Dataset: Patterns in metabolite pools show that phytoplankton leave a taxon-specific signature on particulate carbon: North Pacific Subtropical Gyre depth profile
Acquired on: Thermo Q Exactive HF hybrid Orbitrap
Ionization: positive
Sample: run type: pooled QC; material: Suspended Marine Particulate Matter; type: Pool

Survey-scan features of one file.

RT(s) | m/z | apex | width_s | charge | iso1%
206 | 118.098 | 2.2e4 | 24 | - | -
207 | 115.123 | 2.3e4 | 42 | - | -
207 | 222.135 | 2.2e4 | 34 | - | -
207 | 212.012 | 2.2e4 | 6 | - | -
207 | 151.112 | 2.2e4 | 84 | - | -
207 | 108.056 | 2.1e4 | 46 | - | -
207 | 224.151 | 2.0e4 | 14 | - | -
207 | 169.097 | 2.0e4 | 3 | - | -
207 | 113.024 | 3.1e5 | 1 | - | -
207 | 111.045 | 2.9e5 | 1 | - | -
207 | 99.045 | 2.7e5 | 1 | - | -
207 | 113.060 | 1.9e5 | 1 | - | -
207 | 141.047 | 1.8e5 | 1 | - | -
207 | 126.055 | 1.5e5 | 2 | - | -
207 | 111.056 | 1.3e5 | 36 | - | -
207 | 96.045 | 1.2e5 | 1 | - | -
207 | 109.029 | 1.2e5 | 1 | - | -
207 | 130.087 | 1.2e5 | 1 | - | -
207 | 112.076 | 1.1e5 | 5 | - | -
207 | 128.082 | 1.1e5 | 176 | - | -
207 | 141.091 | 9.5e4 | 1 | - | -
207 | 151.097 | 8.9e4 | 1 | - | -
207 | 155.107 | 8.3e4 | 1 | - | -
207 | 128.071 | 7.6e4 | 1 | - | -
207 | 114.055 | 7.2e4 | 166 | - | -
207 | 167.107 | 5.6e4 | 163 | - | -
207 | 255.232 | 5.3e4 | 174 | - | -
207 | 157.086 | 5.3e4 | 8 | - | -
207 | 143.070 | 5.0e4 | 2 | - | -
207 | 169.086 | 5.0e4 | 5 | - | -
207 | 271.227 | 4.7e4 | 198 | - | -
207 | 111.081 | 4.6e4 | 2 | - | -
207 | 142.123 | 4.2e4 | 12 | - | -
207 | 269.211 | 3.5e4 | 148 | - | -
207 | 101.035 | 3.5e4 | 76 | - | -
207 | 142.086 | 3.5e4 | 10 | - | -
207 | 171.101 | 3.4e4 | 10 | - | -
207 | 173.081 | 3.1e4 | 2 | - | -
207 | 259.148 | 3.0e4 | 4 | - | -
207 | 393.291 | 2.8e4 | 115 | - | -
